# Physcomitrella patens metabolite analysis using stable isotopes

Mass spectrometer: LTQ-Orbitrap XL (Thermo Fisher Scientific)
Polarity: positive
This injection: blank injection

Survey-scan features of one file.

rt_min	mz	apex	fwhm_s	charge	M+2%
56.32	512.416	2.6e4	16	-	-
56.32	422.384	2.6e4	18	-	-
56.32	586.431	1.8e4	65	-	-
56.32	486.415	1.5e4	70	-	-
56.32	621.397	1.4e4	57	-	-
56.32	511.303	1.1e4	13	-	-
56.32	458.384	8.9e3	21	-	-
56.32	760.272	8.7e3	47	-	-
56.32	733.530	8.6e3	34	-	-
56.32	188.620	5.9e3	26	-	-
56.36	495.409	2.5e4	16	-	-
56.36	501.319	1.4e4	13	-	-
56.36	797.161	1.4e4	65	1	-
56.36	452.285	1.4e4	109	-	-
56.36	1022.647	1.3e4	32	-	-
56.36	486.348	1.3e4	13	-	-
56.36	198.191	1.2e4	16	-	-
56.36	600.447	1.2e4	125	-	-
56.36	1124.681	1.2e4	29	-	-
56.36	820.542	1.1e4	73	-	-
56.36	564.447	1.1e4	21	-	-
56.36	734.542	1.1e4	41	-	-
56.36	682.598	1.1e4	75	-	-
56.36	756.635	1.0e4	91	-	-
56.36	746.504	1.0e4	31	-	-
56.36	554.317	1.0e4	11	-	-
56.36	418.280	1.0e4	93	-	-
56.36	502.374	9.8e3	24	-	-
56.36	833.295	9.7e3	47	-	-
56.36	873.177	9.0e3	29	-	-
56.36	1003.284	8.8e3	36	-	-
56.36	793.443	8.6e3	65	-	-
56.36	540.447	8.5e3	11	-	-
56.36	466.265	8.5e3	39	-	-
56.36	374.254	8.3e3	75	-	-
56.36	463.339	8.3e3	16	-	-
56.36	572.488	8.1e3	29	-	-
56.36	558.472	7.9e3	38	-	-
56.36	488.322	7.9e3	27	-	-
56.36	596.473	7.8e3	32	-	-
56.36	542.478	7.7e3	21	-	-
56.36	760.520	7.6e3	18	-	-
56.36	476.358	7.5e3	18	-	-
56.36	698.556	7.3e3	24	-	-
56.36	563.355	6.8e3	33	-	-
56.36	626.535	6.7e3	21	-	-
56.36	869.261	6.6e3	39	-	-
56.36	721.485	6.3e3	21	-	-
56.41	1148.326	2.2e4	244	-	-
56.41	942.281	1.8e4	86	-	-
56.41	631.191	1.1e4	65	-	-
56.41	774.536	8.5e3	24	-	-
56.41	612.520	8.3e3	54	-	-
56.41	608.364	7.8e3	27	-	-
56.41	674.593	7.7e3	27	-	-
56.41	624.359	7.1e3	16	-	-
56.41	346.222	6.4e3	62	-	-
56.45	961.644	1.3e4	88	-	-
56.45	781.188	1.3e4	70	-	-
56.45	732.439	1.2e4	59	-	-
56.45	508.457	1.1e4	27	-	-
56.45	506.405	1.1e4	19	-	-
56.45	474.379	1.0e4	67	-	-
56.45	794.241	9.3e3	42	-	-
56.45	631.461	8.9e3	13	-	-
56.45	446.348	8.7e3	11	-	-
56.45	1020.219	7.8e3	24	-	-
56.45	445.400	7.8e3	21	-	-
56.45	640.551	6.9e3	21	-	-
56.45	518.296	6.0e3	26	-	-
56.45	720.490	5.9e3	27	-	-
56.45	958.690	5.7e3	29	-	-
56.50	378.358	3.6e4	19	-	-
56.50	706.510	2.2e4	39	-	-
56.50	347.316	1.9e4	13	-	-
56.50	1021.644	1.7e4	34	-	-
56.50	468.280	1.2e4	73	-	-
56.50	520.421	9.6e3	16	-	-
56.50	422.348	8.3e3	11	-	-
56.54	536.489	2.3e4	29	-	-
56.54	871.180	1.9e4	54	-	-
56.54	684.257	1.7e4	91	-	-
56.54	406.243	1.6e4	47	-	-
56.54	970.705	1.5e4	67	1	-
56.54	643.210	1.2e4	57	-	-
56.54	372.101	1.2e4	120	-	-
56.54	720.526	9.1e3	83	-	-
56.54	609.397	8.9e3	16	-	-
56.54	644.207	8.4e3	21	-	-
56.54	188.631	7.4e3	29	-	-
56.54	930.226	7.2e3	27	-	-
56.54	618.385	7.2e3	11	-	-
56.54	586.504	6.8e3	19	-	-
56.54	628.551	6.8e3	21	-	-
56.54	534.437	6.7e3	21	-	-
56.58	1089.322	2.1e4	65	1	-
56.58	482.817	1.8e4	34	-	-
56.58	868.262	1.5e4	73	-	-
56.58	465.319	1.2e4	19	-	-
56.58	772.292	1.0e4	29	-	-
